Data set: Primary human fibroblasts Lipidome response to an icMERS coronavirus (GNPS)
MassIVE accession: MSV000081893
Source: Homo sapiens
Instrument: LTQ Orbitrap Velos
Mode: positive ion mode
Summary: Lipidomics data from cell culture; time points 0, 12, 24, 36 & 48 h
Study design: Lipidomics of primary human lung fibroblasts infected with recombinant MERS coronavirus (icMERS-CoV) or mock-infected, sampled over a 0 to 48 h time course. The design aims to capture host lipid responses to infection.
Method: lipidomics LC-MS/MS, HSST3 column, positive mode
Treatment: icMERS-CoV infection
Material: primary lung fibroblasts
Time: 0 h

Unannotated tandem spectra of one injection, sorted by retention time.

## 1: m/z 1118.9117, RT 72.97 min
106.8755 100
432.0632 95
828.3752 93
643.3781 88
810.8589 86
474.9017 85
538.2808 81
562.5455 80
865.0748 79
602.1089 79

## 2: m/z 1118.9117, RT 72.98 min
1101.2421 100
1102.2269 26
1059.2540 16
795.3459 13
1089.0406 13
1063.1339 13
1061.2427 12
504.5151 11
1060.2048 10
1092.2523 8

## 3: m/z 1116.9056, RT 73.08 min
1099.3051 100
1100.0752 51
864.8118 36
1055.2365 23
1089.2076 18
503.4894 18
733.5820 17
776.7228 15
1059.2761 15
820.7570 14

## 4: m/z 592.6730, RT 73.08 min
592.6743 100
310.3101 1

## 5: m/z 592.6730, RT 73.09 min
592.9057 100
592.2372 26

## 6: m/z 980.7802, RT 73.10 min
651.6605 100
652.6512 56
653.6724 39
367.3343 38
650.6458 38
963.1367 31
962.1830 20
649.6887 17
733.7180 14
964.0569 11

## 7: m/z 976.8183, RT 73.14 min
649.6320 100
651.6359 69
653.6505 62
652.6425 42
675.7428 23
650.7010 18
654.7244 16
655.6196 14
677.7701 11
647.6696 10

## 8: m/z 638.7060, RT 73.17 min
619.9371 100
620.9293 13

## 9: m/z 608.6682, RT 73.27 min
590.8148 100
591.7896 34
352.4725 26
296.3886 19
328.4306 9

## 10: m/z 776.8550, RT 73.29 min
300.3249 100
272.2939 49
776.8618 46
296.3301 28
268.2990 16
282.3147 13
758.8467 11
184.0727 11
356.3874 9
254.2831 6

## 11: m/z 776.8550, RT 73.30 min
759.9264 100
759.0007 49
300.3129 42
272.2826 18
356.3963 9
409.3982 7
296.3318 6
758.3359 6
392.4265 6
301.1702 5

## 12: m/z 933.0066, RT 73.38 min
916.1628 100
898.0762 57
915.0967 49
605.6593 39
633.6849 38
577.5914 21
659.7041 19
880.1733 14
687.7571 14
631.7297 10

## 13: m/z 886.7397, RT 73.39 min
869.0021 100
869.9232 39
868.1449 30
829.0104 18
503.5019 14
851.0137 13
618.8336 12
827.9169 11
826.8745 11
602.6715 10

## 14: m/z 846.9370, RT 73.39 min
846.9351 100
590.6596 47
534.5974 27
591.6630 21
828.9262 17
535.6002 11
829.9286 11
296.3309 9
594.6542 5
562.6285 4

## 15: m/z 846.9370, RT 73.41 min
829.2974 100
590.9535 64
534.8717 29
830.3030 15
591.9640 6
562.9017 4
594.9208 3
535.8282 3
576.9974 3

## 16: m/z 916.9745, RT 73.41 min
323.3298 100
267.2674 57
594.6539 8
109.1010 6
898.9810 6
899.8712 5
123.1167 5
538.5912 5
270.1226 5
111.1163 4

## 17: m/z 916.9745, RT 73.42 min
882.0264 100
900.0249 39
899.0404 22
864.0111 10
594.7968 9
323.3186 7
650.9084 4
842.9561 3
898.2040 3
632.7826 3

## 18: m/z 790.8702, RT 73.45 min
773.9644 100
772.9257 51
605.6370 26
534.7687 12
592.7782 12
535.7275 5
552.6253 5
591.4557 5
730.7716 4
649.7368 4

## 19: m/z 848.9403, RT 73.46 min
848.9421 100
591.6629 11
829.9285 7
535.6000 6
592.6660 4
830.9327 4
590.6598 4
534.5972 3
536.6036 2
595.6581 1

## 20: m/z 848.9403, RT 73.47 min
830.2960 100
592.0104 39
591.0288 19
535.8702 17
534.8929 10
831.3606 4

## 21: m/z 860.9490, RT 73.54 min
843.9490 100
842.8778 29
370.4515 3
826.0123 2
572.7900 2

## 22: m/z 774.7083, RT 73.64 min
184.0728 100
492.5496 8
109.1007 5
508.5468 4
518.5659 3
95.0849 3
730.8016 3
97.1010 3
520.5844 3
536.5726 3

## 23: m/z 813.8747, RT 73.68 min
795.9429 100
787.0182 29
184.0876 16
757.9830 13
729.8202 13
603.8254 12
673.8209 10
393.4784 10
519.6749 9
796.8940 9

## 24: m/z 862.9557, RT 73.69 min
845.9904 100
845.0890 45
844.1088 21
577.7242 5
578.7768 4
803.6754 4
591.6098 4
830.9448 4
372.4500 4
802.8422 3

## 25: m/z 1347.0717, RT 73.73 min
1330.5176 100
1329.6150 73
367.3840 51
1331.5664 45
1288.1029 42
737.8760 28
1095.9878 25
1316.5566 22
1290.5170 20
867.8940 20

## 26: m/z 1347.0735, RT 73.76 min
1329.4972 100
1328.6769 43
367.3506 25
764.8248 24
694.6600 23
742.7345 22
736.7910 21
963.9414 18
708.7795 18
1330.4811 14

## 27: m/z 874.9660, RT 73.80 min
858.1019 100
857.2261 53
856.5304 19
575.6705 12
590.7534 10
839.9812 10
601.6357 8
562.7773 8
618.7780 7
577.7967 6

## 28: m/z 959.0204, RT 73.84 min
924.1316 100
942.0977 35
941.1707 16
906.0970 13
923.4844 5
940.4088 4
631.7701 4
659.7534 3
885.1298 3
687.6908 2

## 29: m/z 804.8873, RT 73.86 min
804.8883 100
300.3252 39
296.3305 9
786.8766 4
282.3148 4
272.2941 3
328.3566 2
356.3877 2
301.3289 2
184.0729 1

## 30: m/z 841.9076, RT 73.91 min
823.9874 100
673.8282 13
815.0719 12
824.9614 11
575.6955 11
603.8488 11
687.8428 11
729.8811 10
561.7968 10
547.7782 9

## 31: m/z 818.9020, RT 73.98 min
801.9939 100
800.9474 39
562.7172 9
590.8816 3
758.8402 3
300.3742 3
773.1334 3
534.8211 3
802.9397 2
184.0830 2

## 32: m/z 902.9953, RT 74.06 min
886.0453 100
885.1730 36
603.7235 18
884.3284 10
886.6526 5
605.7057 4
614.8234 4
650.9875 3
601.7314 3
845.1191 3

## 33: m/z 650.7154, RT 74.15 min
328.3790 100
356.4409 20
412.5063 7
329.0421 6
370.4585 5
632.7592 3
492.6739 2

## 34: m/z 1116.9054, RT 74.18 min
1099.1953 100
1061.1659 26
1100.1798 26
1084.9790 13
1056.9315 13
736.9521 11
1058.4641 11
812.9747 10
1088.2986 10
1071.1234 9

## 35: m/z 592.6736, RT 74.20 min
574.5636 100

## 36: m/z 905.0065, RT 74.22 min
888.2012 100
887.4353 51
605.6890 19
886.4655 15
603.7523 10
604.6942 5
577.7711 4
631.7955 3
888.8600 3
644.9380 3

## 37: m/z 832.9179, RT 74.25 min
816.0021 100
814.9888 60
356.4169 17
300.3639 15
355.1335 12
786.9467 8
772.7452 5
817.1116 4
797.2344 4
548.7286 4

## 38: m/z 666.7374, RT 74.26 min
647.9700 100
648.9933 9

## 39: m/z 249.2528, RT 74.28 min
132.1379 100
118.1224 37

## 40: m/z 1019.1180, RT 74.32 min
717.6714 100
719.6920 93
109.1007 81
1000.9713 58
605.5446 50
556.5257 42
123.1165 42
813.0248 39
525.7803 37
192.9047 37

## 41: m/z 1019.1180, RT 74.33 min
717.7932 100
605.6946 86
1001.2461 70
719.8881 59
745.8262 26
1002.2318 16
577.6984 11
691.8472 11
689.8027 10
633.7896 9

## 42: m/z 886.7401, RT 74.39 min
868.9817 100
869.9180 70
868.0941 60
852.1030 35
340.3843 24
858.1123 23
603.9764 21
562.6752 17
850.9839 17
828.8795 16

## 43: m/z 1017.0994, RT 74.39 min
999.0979 100
217.1219 85
1011.1794 70
106.8765 70
97.1016 67
365.6567 58
742.8948 55
120.1412 53
713.1921 51
736.7565 51

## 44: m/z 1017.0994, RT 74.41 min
1000.1421 100
999.1042 96
982.2805 30
717.7222 29
689.8527 26
985.1591 18
957.2855 17
964.1852 14
605.7299 14
694.8988 14

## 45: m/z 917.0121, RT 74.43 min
917.0143 100
900.0071 95
898.9331 37
882.0525 10
648.8274 10
502.7230 5
532.6079 5
881.1173 4
856.9200 4
632.7623 3

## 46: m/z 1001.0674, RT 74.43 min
184.0721 100
538.5895 58
95.0857 36
326.1583 31
734.0404 29
527.0058 28
204.2044 27
497.5973 27
713.1276 26
261.1222 25

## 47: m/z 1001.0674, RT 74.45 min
966.1566 100
983.1157 52
984.0790 44
927.2910 11
948.2008 10
965.1893 9
538.6727 6
941.0442 6
942.0667 4
886.9376 4

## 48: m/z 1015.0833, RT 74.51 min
997.0925 100
998.0697 66
687.7437 51
659.6689 45
980.1780 30
715.7686 28
902.0868 10
955.0986 10
746.8905 10
941.1993 9

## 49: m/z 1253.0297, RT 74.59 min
1235.4442 100
1234.6289 29
1189.9890 21
895.3160 17
1095.1956 17
1236.1927 16
367.2656 16
1194.4128 15
1221.3778 15
1195.5417 15

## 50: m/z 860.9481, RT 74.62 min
843.9700 100
842.8925 18
356.4266 4
604.7285 3

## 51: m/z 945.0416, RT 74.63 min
928.1411 100
927.3224 41
926.2227 9
910.1907 6
676.8938 5
928.9141 3
909.0974 3
885.1296 3
620.8822 3
656.9533 3

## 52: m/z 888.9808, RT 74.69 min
872.0221 100
870.9438 47
605.1550 5
854.0234 4
856.9958 4
592.7865 4
576.8120 4
829.0112 4
564.6763 4
620.7397 4

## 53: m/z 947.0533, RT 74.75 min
930.0758 100
929.3265 44
928.3815 10
887.0394 8
912.0826 5
930.9714 4
915.0381 4
887.9476 4
889.0858 3
662.8740 2

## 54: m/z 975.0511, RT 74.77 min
958.1427 100
651.6404 30
957.3887 10
653.6795 5
652.6603 5
940.1472 5
649.5614 4
956.4867 3
922.1284 3
650.6306 3

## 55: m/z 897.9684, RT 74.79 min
880.0908 100
871.1138 41
881.0092 17
842.1324 12
631.9282 11
603.8539 10
814.0006 9
715.9972 9
687.9019 9
729.9586 9

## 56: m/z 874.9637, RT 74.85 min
874.9666 100
184.0728 14
856.9513 3
562.6268 3
590.6612 2
618.6910 1
857.9620 1
356.3849 1
646.7254 1
185.0769 1

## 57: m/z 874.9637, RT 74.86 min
858.0249 100
857.1902 48
562.6549 11
618.7611 8
575.6334 7
856.3306 6
590.6499 6
601.5729 5
184.0081 5
577.6515 4

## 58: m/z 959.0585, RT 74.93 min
942.1212 100
941.1320 52
924.2147 15
899.1426 8
687.7720 5
900.3668 4
690.8739 4
928.3134 4
923.2648 4
659.6524 4

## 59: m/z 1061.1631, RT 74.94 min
584.7178 100
177.8445 85
136.9328 80
235.7845 80
910.9113 79
550.1606 77
223.7613 74
956.9266 74
812.8119 74
300.6795 69

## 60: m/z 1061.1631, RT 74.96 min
1043.2645 100
1044.2385 14
1026.2489 8
1025.2213 8
1006.2169 4
1008.1332 3
759.9396 3
1001.1517 3
801.9362 3
1045.2767 3

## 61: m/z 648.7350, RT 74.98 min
648.7354 100
647.7246 10
648.5059 1
648.5430 1
648.4056 1
648.4489 1
649.0011 1
648.9493 1

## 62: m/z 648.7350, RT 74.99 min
649.0350 100
648.3328 19

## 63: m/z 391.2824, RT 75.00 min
279.1404 100
148.9750 85
113.0982 33
167.0053 21
261.0642 18
373.2353 7

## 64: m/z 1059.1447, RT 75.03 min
1042.1547 100
1041.2662 72
1024.3326 29
1006.3152 13
1023.4531 11
736.9789 10
1000.1179 9
999.0844 8
985.9338 6
806.4797 5

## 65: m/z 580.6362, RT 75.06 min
562.7545 100
563.7570 60
312.3604 6

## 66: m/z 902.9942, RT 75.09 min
886.1025 100
885.1669 51
590.7694 22
646.8513 11
591.7759 7
603.6389 6
886.7208 4
884.2676 4
647.9985 3

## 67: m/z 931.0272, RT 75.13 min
914.2151 100
913.2560 84
618.8131 35
646.8579 18
619.8536 16
647.9102 9

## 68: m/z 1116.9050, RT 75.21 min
1099.2247 100
1057.3092 27
864.0131 17
850.4398 15
1089.7748 15
640.8643 15
851.1035 15
1081.3083 14
939.1083 13
809.6340 13

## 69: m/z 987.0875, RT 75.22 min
970.1511 100
969.3042 39
952.2466 10
968.4176 9
926.8547 6
970.8481 5
631.7249 4
929.0835 4
659.5589 4
687.6971 3

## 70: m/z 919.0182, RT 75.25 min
184.0730 100
356.3814 42
444.7231 35
272.2350 34
109.1006 34
758.5120 29
249.1570 29
193.9444 29
581.9595 28
547.8641 26

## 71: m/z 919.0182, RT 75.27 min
902.0294 100
901.1143 64
900.3234 22
858.7644 8
873.0835 7
634.7675 7
594.7892 7
622.6892 7
892.0536 6
590.7404 6

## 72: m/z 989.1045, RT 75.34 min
97.1012 100
970.9581 99
111.1169 95
184.0729 69
109.1004 39
270.1237 38
356.3882 37
125.1332 37
913.6311 34
891.9376 33

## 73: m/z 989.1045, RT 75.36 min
989.1096 100
972.0918 95
970.9690 34
633.7819 5
929.2096 5
689.7542 5
972.8586 5
954.0438 4
715.7509 4
356.4321 4

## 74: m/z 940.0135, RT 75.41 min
922.1036 100
913.2172 32
923.0093 18
589.7513 13
828.1000 11
884.1182 11
687.7925 10
856.1318 10
547.7101 9
771.7838 9

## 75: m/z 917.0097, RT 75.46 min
900.0941 100
899.2720 49
898.5258 11
881.8848 7
856.7692 7
617.2333 6
857.6951 5
633.7718 4
592.8304 4
871.1312 3

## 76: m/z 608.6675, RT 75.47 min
590.8273 100
591.8067 37
352.4714 24
296.3956 18

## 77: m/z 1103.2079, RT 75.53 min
1085.3649 100
1066.3966 24
849.3251 21
1044.0781 18
1045.2344 16
1043.4030 14
819.8511 14
1094.7579 14
1086.2689 14
1061.2198 13

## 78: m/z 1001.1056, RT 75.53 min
184.0738 100
109.1009 74
123.1167 68
95.0851 45
97.1002 43
167.0222 40
181.8997 38
855.1681 38
321.8064 38
356.8586 37

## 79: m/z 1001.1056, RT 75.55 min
983.1749 100
984.2762 57
966.1973 19
568.8018 15
942.1415 10
985.2217 9
941.0140 8
971.3286 8
734.9819 6
946.1362 6

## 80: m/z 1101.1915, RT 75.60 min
217.1220 100
123.1170 75
212.0581 70
990.2896 66
1059.2076 66
1016.2810 64
907.3976 64
998.9251 61
905.2913 61
578.8281 60

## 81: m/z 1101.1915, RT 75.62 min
1084.3009 100
1083.2369 77
1066.2115 44
1048.3242 16
1042.0764 14
1041.0258 14
1085.3352 9
732.7910 8
715.7805 6
919.3323 6

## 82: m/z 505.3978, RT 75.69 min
487.4813 100
496.8846 32
488.4650 25
445.4742 17
447.4134 14
469.4131 12
379.2821 10
428.4397 10
282.1089 9
283.1534 9

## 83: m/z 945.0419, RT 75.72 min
928.1125 100
927.2445 22
926.4615 6
928.8798 4
884.9678 3
886.7158 2
885.7977 2

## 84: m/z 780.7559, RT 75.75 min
184.0726 100
389.3025 24
146.9813 13
227.1997 11
703.7360 11
306.7952 11
597.4850 10
729.2721 10
294.7478 9
129.1714 9

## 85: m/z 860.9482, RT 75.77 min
300.3250 100
860.9515 63
356.3877 55
296.3302 31
352.3927 18
842.9373 14
282.3146 13
338.3768 12
328.3564 8
298.3100 5

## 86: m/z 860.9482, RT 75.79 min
843.0896 100
300.3041 61
356.3774 54
844.0588 50
301.3122 8
357.3708 8
352.3898 7
282.2861 7
328.3909 6

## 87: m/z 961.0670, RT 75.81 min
942.2075 100
943.2103 86
944.0364 85
647.8236 43
926.0255 23
648.8878 17
646.9465 15

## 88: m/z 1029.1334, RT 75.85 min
184.0725 100
670.9769 50
535.7640 49
132.8767 48
930.1252 48
671.5331 46
875.3102 44
664.5922 43
444.8515 42
536.1650 42

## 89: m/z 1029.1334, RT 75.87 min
1012.1908 100
1011.1085 95
998.8672 19
971.1753 15
867.4132 15
970.2919 10
916.3423 10
1020.8271 10
740.9602 8
968.8790 8

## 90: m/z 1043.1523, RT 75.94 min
1026.1885 100
1025.2239 96
1008.1658 27
687.7355 23
1006.9919 22
983.1816 20
984.0037 17
998.4386 9
715.7511 9
760.0923 8

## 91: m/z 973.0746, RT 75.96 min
956.1267 100
955.0604 42
651.6030 31
649.6697 15
937.9432 11
912.9102 9
913.8663 8
927.2312 6
650.5737 4
939.1311 4

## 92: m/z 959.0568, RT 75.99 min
942.1986 100
941.2057 77
646.8247 46
647.9538 22

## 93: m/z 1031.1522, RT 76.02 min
672.5588 100
247.7772 94
224.9323 92
122.9897 91
797.0200 88
743.3066 81
184.0729 81
287.8987 79
242.0633 79
91.9348 78

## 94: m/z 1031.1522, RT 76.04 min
1013.4352 100
1014.3123 76
1012.5857 29
972.0068 24
972.8228 16
356.4272 14
996.1107 13
943.8440 13
970.9921 12
995.1146 12

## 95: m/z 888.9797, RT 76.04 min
888.9816 100
356.3875 96
300.3249 66
328.3563 59
352.3923 31
870.9694 23
324.3611 19
296.3299 18
338.3767 17
272.2939 17

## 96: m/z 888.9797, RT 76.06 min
871.1128 100
356.4315 70
872.1078 63
300.3256 32
328.3978 32
272.3220 6
329.3902 5
310.3832 5

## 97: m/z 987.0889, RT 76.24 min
970.1361 100
969.2698 27
968.2209 4
631.7546 4
970.8914 3

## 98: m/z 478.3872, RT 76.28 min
460.5262 100
461.3705 65
418.4216 29
419.3631 21
420.4058 15
443.3618 14
436.1852 11
391.3637 11
442.5267 11
421.3289 10

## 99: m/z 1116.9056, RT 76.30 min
293.3433 100
163.1778 96
257.8329 95
574.0768 95
178.9827 89
711.4621 87
143.0170 87
591.9462 84
312.7949 81
654.0143 80

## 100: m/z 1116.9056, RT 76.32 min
1099.3752 100
818.3313 50
1098.7400 46
1057.4296 45
1059.2601 42
864.6093 33
779.0358 32
979.0636 30
552.4000 25
850.1642 21
